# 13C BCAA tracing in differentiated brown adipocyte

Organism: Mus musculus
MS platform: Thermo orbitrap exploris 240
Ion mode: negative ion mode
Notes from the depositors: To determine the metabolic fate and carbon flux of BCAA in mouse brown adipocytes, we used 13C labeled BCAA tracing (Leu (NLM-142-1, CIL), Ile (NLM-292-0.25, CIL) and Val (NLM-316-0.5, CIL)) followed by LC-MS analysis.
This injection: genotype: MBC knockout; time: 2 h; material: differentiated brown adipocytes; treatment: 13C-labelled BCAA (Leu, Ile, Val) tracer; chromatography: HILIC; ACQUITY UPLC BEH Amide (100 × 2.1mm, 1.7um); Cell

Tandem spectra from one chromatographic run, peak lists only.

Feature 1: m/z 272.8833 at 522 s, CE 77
  76.9700/23
  99.9258/382
  116.9286/999
  154.9476/23
  177.9030/31
  254.8723/35
  272.8833/152

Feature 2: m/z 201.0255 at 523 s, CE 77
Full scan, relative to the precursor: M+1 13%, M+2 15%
  59.0139/999
  78.9591/32
  157.0357/67
  159.0151/29
  201.0256/100

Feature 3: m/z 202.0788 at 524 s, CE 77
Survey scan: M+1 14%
  59.0139/999
  60.0172/35
  84.8850/32
  91.0008/26
  112.9196/30
  137.9409/29
  159.0336/69
  174.1437/27

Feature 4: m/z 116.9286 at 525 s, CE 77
  59.0139/21
  73.0295/11
  99.9258/301
  100.9260/9
  116.9286/999

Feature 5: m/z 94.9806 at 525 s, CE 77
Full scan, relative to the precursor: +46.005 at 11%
  75.9621/37
  76.9701/999
  94.9807/735

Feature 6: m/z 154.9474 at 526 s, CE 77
  59.0139/509
  76.9701/245
  78.9591/34
  94.9806/24
  136.9372/12
  154.9475/999

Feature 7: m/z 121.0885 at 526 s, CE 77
  51.9610/12
  53.9741/13
  59.0139/13
  121.0886/999

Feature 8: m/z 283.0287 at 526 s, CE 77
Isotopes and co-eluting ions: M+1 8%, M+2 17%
  59.0139/999
  78.9591/364
  135.9449/27
  157.0359/79
  159.0151/32
  200.9449/29
  200.9551/163
  201.0256/736
  201.7970/26

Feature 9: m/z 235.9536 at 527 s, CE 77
  59.0139/25
  61.9884/999
  116.9286/21
  121.0409/28

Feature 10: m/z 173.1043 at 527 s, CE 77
  76.9700/226
  94.9806/26
  131.0826/124
  154.9474/999
  155.9469/21

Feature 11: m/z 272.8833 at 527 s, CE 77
  76.9701/21
  99.9258/336
  116.9286/999
  177.9029/24
  236.8620/20
  254.8719/35
  272.8833/147

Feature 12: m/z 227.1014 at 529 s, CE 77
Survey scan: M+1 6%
  59.0139/153
  145.0983/999
  166.9837/24

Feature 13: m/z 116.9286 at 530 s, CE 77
  59.0139/23
  73.0295/13
  99.9259/302
  100.9258/7
  116.9287/999

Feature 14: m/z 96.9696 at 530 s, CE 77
  78.9591/999
  79.9575/41
  96.9697/458

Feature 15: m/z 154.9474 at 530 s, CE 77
  59.0139/443
  76.9701/225
  78.9591/21
  94.9807/22
  154.9475/999

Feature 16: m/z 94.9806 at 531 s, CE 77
  75.9622/32
  76.9700/999
  94.9806/659

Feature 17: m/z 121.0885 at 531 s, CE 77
  55.9084/15
  58.9968/15
  59.0140/15
  121.0886/999

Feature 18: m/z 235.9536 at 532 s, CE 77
  59.0139/25
  61.9884/999
  121.0408/21
  154.0624/20

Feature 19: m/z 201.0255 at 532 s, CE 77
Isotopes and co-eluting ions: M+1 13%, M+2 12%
  59.0138/999
  78.9590/27
  157.0357/78
  159.0149/21
  201.0255/116

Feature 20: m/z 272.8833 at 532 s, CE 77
  99.9258/363
  116.9286/999
  177.9034/26
  254.8724/37
  272.8833/147

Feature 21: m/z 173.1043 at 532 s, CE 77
  76.9701/241
  94.9806/28
  131.0827/53
  154.9475/999
  155.9471/22

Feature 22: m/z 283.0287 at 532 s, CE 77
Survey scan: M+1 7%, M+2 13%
  59.0139/999
  78.9591/330
  95.9306/23
  115.1125/21
  135.9454/25
  145.0984/30
  157.0354/121
  159.0148/38
  198.0635/24
  200.9448/38
  200.9550/146
  201.0256/806
  231.7687/22

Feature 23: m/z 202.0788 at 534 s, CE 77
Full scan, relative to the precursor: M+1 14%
  59.0139/999
  60.0173/25
  61.9885/28
  100.9206/29
  137.9403/29
  159.0333/37
  174.0788/23

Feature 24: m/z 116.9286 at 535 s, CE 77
  59.0139/20
  73.0295/14
  99.9258/281
  100.9260/7
  116.9286/999

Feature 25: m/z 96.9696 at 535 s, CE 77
  78.9591/999
  79.9575/51
  96.9696/490

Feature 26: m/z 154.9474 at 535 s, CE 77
  59.0139/461
  76.9701/190
  78.9591/16
  94.9806/23
  154.9475/999

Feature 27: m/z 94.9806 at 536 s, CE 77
  59.9674/29
  75.9623/32
  76.9701/999
  94.9807/779

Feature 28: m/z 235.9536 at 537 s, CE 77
  59.0139/23
  61.9884/999
  121.0408/25

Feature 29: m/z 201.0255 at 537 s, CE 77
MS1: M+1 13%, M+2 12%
  59.0139/999
  157.0357/58
  159.0148/20
  201.0255/113

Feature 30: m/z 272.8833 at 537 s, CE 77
  99.9258/358
  116.9286/999
  154.9474/21
  236.8619/22
  254.8724/40
  272.8834/150

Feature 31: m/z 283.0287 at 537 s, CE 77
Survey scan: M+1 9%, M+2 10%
  59.0139/999
  78.9590/280
  114.9337/21
  118.9426/23
  157.0358/85
  159.0149/28
  172.0672/25
  200.9447/30
  200.9551/146
  201.0256/840
  228.0164/21

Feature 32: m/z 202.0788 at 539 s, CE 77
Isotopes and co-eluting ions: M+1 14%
  59.0138/999
  93.0004/23
  139.9206/24
  142.8450/26
  174.9925/27

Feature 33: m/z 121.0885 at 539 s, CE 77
  48.0317/14
  60.0781/13
  93.0349/11
  113.0806/11
  121.0885/999

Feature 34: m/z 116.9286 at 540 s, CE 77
  59.0139/20
  73.0295/9
  99.9258/336
  116.9286/999

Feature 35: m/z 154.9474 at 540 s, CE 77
  59.0139/492
  76.9701/237
  78.9591/17
  94.9806/19
  154.9475/999

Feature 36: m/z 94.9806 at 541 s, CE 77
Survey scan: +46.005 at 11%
  59.9674/33
  75.9622/22
  76.9701/999
  94.9807/733

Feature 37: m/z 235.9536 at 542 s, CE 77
  61.9884/999
  121.0407/22

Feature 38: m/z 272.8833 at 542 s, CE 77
  76.9701/23
  99.9258/369
  116.9286/999
  154.9477/30
  177.9033/26
  254.8725/40
  272.8834/153

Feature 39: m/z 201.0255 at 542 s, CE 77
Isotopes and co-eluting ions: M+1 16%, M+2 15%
  59.0139/999
  78.9591/22
  157.0358/61
  159.0151/20
  201.0256/136

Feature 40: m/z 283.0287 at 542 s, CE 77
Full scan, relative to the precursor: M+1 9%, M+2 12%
  59.0139/999
  78.9591/211
  143.8582/21
  157.0354/95
  174.0829/21
  200.9447/31
  200.9549/122
  201.0255/874

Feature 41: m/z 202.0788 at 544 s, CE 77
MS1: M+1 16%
  59.0139/999
  60.0173/29
  64.9222/24
  85.8963/25
  156.1745/23
  159.0332/40
  168.2184/23
  174.9919/27

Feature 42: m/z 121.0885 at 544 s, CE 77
  86.0314/16
  93.0345/17
  94.0299/18
  121.0886/999

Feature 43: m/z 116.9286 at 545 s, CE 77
  59.0139/29
  73.0295/10
  99.9258/325
  116.9286/999

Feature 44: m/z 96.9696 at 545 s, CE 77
  78.9590/999
  79.9575/48
  96.9696/362

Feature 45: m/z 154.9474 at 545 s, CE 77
  59.0139/491
  76.9701/228
  78.9590/12
  94.9807/24
  154.9475/999

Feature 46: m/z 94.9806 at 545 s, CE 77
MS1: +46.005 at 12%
  75.9622/24
  76.9701/999
  94.9806/699

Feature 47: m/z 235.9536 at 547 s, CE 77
  59.0138/24
  61.9883/999

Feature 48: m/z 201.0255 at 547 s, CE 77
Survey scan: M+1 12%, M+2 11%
  59.0138/999
  78.9591/24
  157.0357/60
  159.0149/29
  201.0255/111

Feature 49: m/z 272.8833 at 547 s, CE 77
  99.9258/394
  116.9286/999
  154.9475/28
  177.9030/27
  254.8722/43
  272.8833/162

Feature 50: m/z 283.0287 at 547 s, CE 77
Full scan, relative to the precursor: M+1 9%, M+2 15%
  59.0138/999
  70.9757/20
  70.9787/21
  78.9591/236
  135.9451/28
  141.9102/22
  157.0359/80
  159.0154/30
  200.9548/88
  201.0255/917
  202.0076/23
  240.2204/27
  259.9684/24

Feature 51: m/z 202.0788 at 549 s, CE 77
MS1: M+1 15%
  59.0138/999
  61.9884/40
  137.9407/36
  159.0331/50

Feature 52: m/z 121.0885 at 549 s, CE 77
  59.0139/14
  94.0302/18
  121.0886/999

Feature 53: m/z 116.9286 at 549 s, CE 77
  59.0138/26
  73.0296/11
  99.9258/320
  100.9259/8
  116.9286/999

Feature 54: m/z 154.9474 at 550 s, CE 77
  59.0139/539
  76.9701/227
  78.9590/17
  94.9806/19
  154.9475/999

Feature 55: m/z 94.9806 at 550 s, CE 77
  59.9673/21
  75.9623/24
  76.9701/999
  94.9806/830

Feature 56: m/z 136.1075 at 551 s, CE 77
  65.0397/14
  76.9699/25
  78.9590/128
  92.0503/19
  93.0345/16
  94.9807/64
  107.0380/18
  108.0455/250
  109.9421/619
  124.8432/19
  136.1075/999

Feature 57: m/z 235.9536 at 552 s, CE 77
  59.0139/27
  61.9884/999
  121.0408/32

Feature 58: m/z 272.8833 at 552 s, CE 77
  76.9701/21
  99.9258/381
  116.9286/999
  154.9476/23
  177.9033/25
  254.8717/40
  272.8833/159

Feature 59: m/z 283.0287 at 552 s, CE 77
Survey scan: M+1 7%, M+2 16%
  59.0139/999
  78.9590/207
  135.9451/28
  157.0359/72
  159.0152/31
  200.9445/28
  200.9550/126
  201.0255/884

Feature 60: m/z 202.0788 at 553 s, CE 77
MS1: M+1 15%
  59.0139/999
  60.0172/24
  83.9943/26
  93.9539/26
  114.0178/24
  122.0358/22
  128.0480/24
  137.9408/26
  159.0333/73
